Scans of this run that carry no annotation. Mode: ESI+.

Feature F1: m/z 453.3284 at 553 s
453.3294:100 187.0347:28 98.9869:18 451.2365:9 385.7569:8 90.9758:7 284.8182:7 219.1591:6 216.1788:6 188.0435:5 215.0823:5 285.8095:5 438.4248:5 451.5050:5 451.3120:5 289.1582:4

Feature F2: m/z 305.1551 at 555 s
305.1564:100 212.2325:9 162.9053:8 248.1282:7 261.2269:7 205.1291:7 199.7860:6 91.0551:5 303.1447:5 303.1775:5

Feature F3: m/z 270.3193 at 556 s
270.3183:100 149.0625:8 85.1018:8 230.1381:7 232.1287:7 204.1168:5 253.1080:5 83.0890:3

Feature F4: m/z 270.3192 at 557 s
190.0984:100 133.0880:84 228.1166:74 230.1359:74 184.8858:72 148.0866:67 189.1204:56 190.9074:51 202.1062:51 153.9877:49 171.0807:44

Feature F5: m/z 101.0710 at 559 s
101.0714:100 100.0757:22

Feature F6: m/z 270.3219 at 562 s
167.1066:100 124.0848:73 253.0924:68 148.0786:66 176.9712:61 123.0833:55 226.1383:52 99.0629:48 233.2318:45 230.1438:39

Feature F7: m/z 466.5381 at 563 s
466.5351:100 347.2181:4 353.1597:4 138.9066:3 464.1932:3 127.0379:3 221.1146:3 239.1487:3 205.0769:3 267.1498:2 333.1180:2 131.0739:2 143.0133:2 364.1578:2 353.7943:2 215.9581:2 421.3531:2 245.2275:2

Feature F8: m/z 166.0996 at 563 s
124.0867:100 166.0974:81 125.0783:11

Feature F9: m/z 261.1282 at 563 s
261.1300:100 259.1082:7 90.9798:5 201.0753:5 218.0989:5 149.0865:4 214.1009:4

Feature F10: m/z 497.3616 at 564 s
494.5642:100 495.5726:69 497.3589:51 457.3277:11 327.2166:10 302.8213:8 267.1604:7 495.3331:7 452.7193:7 495.4017:6 81.0342:6 162.9079:6 184.8809:6 190.9036:5 217.0877:5 435.3632:5 98.9774:5 434.2495:5 495.2877:5 233.2331:5 104.9905:4 133.0191:4 284.8008:4 137.0596:4

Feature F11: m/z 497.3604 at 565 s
494.5650:100 497.3611:30 495.5773:25 98.9860:17 175.1465:14 158.9591:9 457.3479:9 268.3001:8 403.9599:7 316.2390:7 90.9781:7 117.0845:7 494.4318:7 187.0432:7 270.3117:6 495.3976:6 243.2901:6 328.8072:6 152.0126:6 438.2082:6 324.3298:5 441.2340:5 495.2952:5 190.8982:5 375.2549:5 203.1302:5 449.3926:4

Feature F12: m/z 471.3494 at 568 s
468.5347:100 462.9628:83 301.0834:81 233.0300:69 87.0436:67 104.9916:67 158.1169:67 82.0736:64 301.1303:62 469.2388:62 293.1545:52 361.1967:52 426.2924:52 469.4174:52 109.0784:50 172.9781:50 279.9908:50 330.9920:50 421.2076:50 429.3132:48 437.2951:48 169.0400:43 285.1239:43 457.3755:43 365.2019:38

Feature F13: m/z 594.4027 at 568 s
594.4037:100 310.3130:20 259.8815:15 227.2004:14 591.9167:13 258.1240:12 591.5848:12 311.3090:11 592.4067:11 533.3214:10 591.4026:10 125.0347:10 501.9206:10 428.8199:9 164.1093:9 250.0816:9 519.3738:9 168.0379:9 190.0253:9 300.2218:9 426.7879:8 81.0309:8 207.1242:8 307.1765:8 259.1930:8 283.2734:8 551.9948:8 592.6149:8 592.3383:7 256.2338:7 284.8114:7 523.3777:7 550.5774:7 258.9214:6 509.2457:6

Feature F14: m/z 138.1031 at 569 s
138.1020:100 95.0793:7

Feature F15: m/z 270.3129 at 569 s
270.3144:100 187.1225:7 244.1180:6 102.0750:6 266.2795:4 199.1426:4 97.1062:4 124.0857:4 135.0027:4 209.1531:4 211.1618:4 99.0826:3 151.0989:3 226.2542:3 174.0996:3 227.2569:3

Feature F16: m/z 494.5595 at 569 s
494.5669:100 98.9845:18 492.5509:7 143.1071:6 437.2164:5 453.3453:5 177.1132:5 105.0681:5 90.9752:4 138.0991:4 284.8211:4 436.2769:4 492.9018:4 296.1391:4 169.0367:4 317.1679:4 435.3472:4 458.3465:4 480.3771:4 175.1537:3 353.1661:3 155.0660:3 221.1216:3 270.9615:3

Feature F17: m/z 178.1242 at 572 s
178.1247:100 86.9859:7 118.0691:5 119.0499:4 91.0495:4

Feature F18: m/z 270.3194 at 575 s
211.0467:100 97.1010:96 134.0188:96 132.9858:89 230.1415:86 211.1707:71

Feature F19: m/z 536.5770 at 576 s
536.5735:100 282.2820:13 284.3050:5 254.2517:3 117.9825:3 147.0101:3 534.3308:3 97.1001:3 233.0305:3 281.2966:3 300.3076:2 87.0480:2 116.1087:2 124.9369:2 225.0533:2 286.2498:2 520.5178:2 124.0865:2 283.2752:2 478.1649:2 257.8188:2 395.1766:2 530.7048:2 435.1888:2 494.9659:2 534.4683:2 299.2858:2 201.0424:2 468.7353:2 268.9052:2

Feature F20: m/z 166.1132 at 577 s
124.0871:100 148.0859:15 83.0646:9 125.0846:6 125.0710:6

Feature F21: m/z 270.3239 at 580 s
230.1383:100 148.0932:63 117.0691:61 165.1001:59 252.2363:59 254.2462:56 202.1326:52 124.0885:48 144.0098:48 101.0675:44 104.0116:43 166.1612:35

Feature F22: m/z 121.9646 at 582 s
121.9654:100 97.0942:70 96.0634:30

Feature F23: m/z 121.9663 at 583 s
121.9651:100 108.0785:41

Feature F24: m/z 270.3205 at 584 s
85.1023:100 230.1452:47 231.1256:40 200.1078:36 124.0888:31 101.0693:28 195.1043:27 268.2580:27 132.9913:26 134.9989:26 161.1257:26 227.0779:22 233.0212:20 151.0117:18

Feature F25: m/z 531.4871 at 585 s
531.4834:100 226.9519:12 101.0706:11 529.3527:5 170.0286:4 315.9579:4 233.0276:4 218.9203:4 407.3094:3 243.1765:3 151.0081:3 216.1619:3 473.2025:3 87.9773:3 193.0712:3 284.2963:3 343.7751:3 513.3419:3 192.9026:2 261.1531:2 306.0070:2 490.9914:2 201.0774:2 392.9446:2 490.2339:2 426.7908:2 487.7960:2 317.8762:2 211.1317:2 227.9587:2 267.2904:2 529.5577:2

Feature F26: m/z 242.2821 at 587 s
242.2843:100 85.1011:6 222.9828:4 103.0536:3 240.2242:3 107.9642:3 173.1074:2 125.0295:2 240.2712:2 184.8924:2

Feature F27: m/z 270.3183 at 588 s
270.3153:100 85.1013:11 230.1396:9 242.1359:8 162.1096:7 99.1178:4 134.0203:4 123.0931:4 172.0516:4 226.2513:3

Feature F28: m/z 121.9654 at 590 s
121.9651:100 90.9276:26 82.0629:23 96.0771:16

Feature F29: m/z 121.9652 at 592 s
121.9673:100 110.0622:21 95.0609:11

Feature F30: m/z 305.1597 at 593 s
305.1584:100 303.1409:12 168.0428:9 91.0531:9 190.0170:8 303.3098:6 210.1575:5 170.0309:5 258.0098:5 169.0373:4 212.2396:4 217.1008:4 188.0107:4 147.0161:3 260.0562:3 168.0199:3 215.1138:3 155.9630:2

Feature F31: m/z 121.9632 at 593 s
121.9648:100 107.0586:39 95.0655:22

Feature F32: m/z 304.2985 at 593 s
304.2966:100 190.0199:22 91.0560:15 258.0115:12 147.0139:12 168.0394:11 104.0073:11 90.9756:9 302.3014:9 82.0274:8 151.0118:7 212.2325:7 302.1575:7 189.9964:6 290.0970:6 167.0788:6 232.1194:5 187.1051:4

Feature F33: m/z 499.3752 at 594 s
499.3744:100 133.0231:23 496.8416:13 497.2461:12 496.5670:11 226.9488:8 362.9274:6 214.1215:6 496.4138:6 163.0416:5 247.1226:5 433.9903:5 169.0296:5 158.9454:4 230.9804:4 123.0559:4 483.3348:4 495.5656:4 151.0345:4 170.0155:4 399.2404:4 155.0195:4 441.6627:3 496.2962:3 120.0933:3 198.0927:3 163.0843:3 190.9007:3 480.3976:3 168.0361:3 372.9638:3 385.0782:3 438.9946:3 482.3412:3 496.3257:3 437.1967:3

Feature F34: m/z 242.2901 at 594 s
85.1014:100 214.1076:53 200.2338:47 216.1540:41 99.1171:39 99.1018:32 139.1477:31 175.0339:31 200.1979:30

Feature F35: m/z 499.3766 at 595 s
499.3724:100 133.0244:21 497.2378:6 226.9537:5 134.0267:5 497.3338:4 411.3142:4 411.2775:4 496.3199:3 193.0132:3 147.0192:3 295.3439:3 361.1537:3 199.0877:2 362.9179:2 497.4900:2 359.0324:2 436.2895:2 496.6068:2 90.9762:2 332.9841:2 388.0240:2 481.2787:2 151.0140:2 213.0473:2 410.9361:2 234.0195:2 298.9728:2 96.9233:2 334.9829:2 408.3163:2 453.3014:2 409.1464:2 434.9582:2 336.9696:2 435.1695:2

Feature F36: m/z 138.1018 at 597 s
138.1028:100 120.0478:10 98.0972:6 94.0443:5 82.0662:5

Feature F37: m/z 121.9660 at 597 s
121.9667:100 105.0697:21

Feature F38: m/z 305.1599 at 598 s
305.1568:100 168.0387:7 212.2356:6 91.0546:6 190.0192:5 303.1393:5 147.0155:4 92.0620:4 262.1451:3 213.2373:3 201.0677:2 192.0104:2 245.1755:2 170.0270:2

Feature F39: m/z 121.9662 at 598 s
121.9662:100 95.0678:38 80.0492:28 83.0602:28

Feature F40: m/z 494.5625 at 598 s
494.5671:100 158.9676:7 492.5506:5 254.9885:4 326.8853:3 154.9855:3 315.2986:3 199.1676:3 200.9504:2 162.9976:2 240.9614:2 221.1396:2 242.2829:2 177.1112:2 491.2635:2 211.0385:2 243.2853:2 257.2487:2 323.1907:2 341.9586:2 430.9642:2 489.8128:2 233.0285:2 270.2923:2 162.0556:2 169.0343:2 419.2480:2 165.0923:2 447.1371:2 477.3806:2 492.3743:2 226.9567:1 261.1280:1

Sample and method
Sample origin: Homo sapiens
Mass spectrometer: maXis
Study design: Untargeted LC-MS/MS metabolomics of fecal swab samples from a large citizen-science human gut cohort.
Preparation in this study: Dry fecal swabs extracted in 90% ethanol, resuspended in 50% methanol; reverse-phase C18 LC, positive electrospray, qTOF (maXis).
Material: feces
Extract: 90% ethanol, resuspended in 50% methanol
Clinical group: unhealthy (not otherwise specified)
Title: AmericanGut3K dataset
Accession: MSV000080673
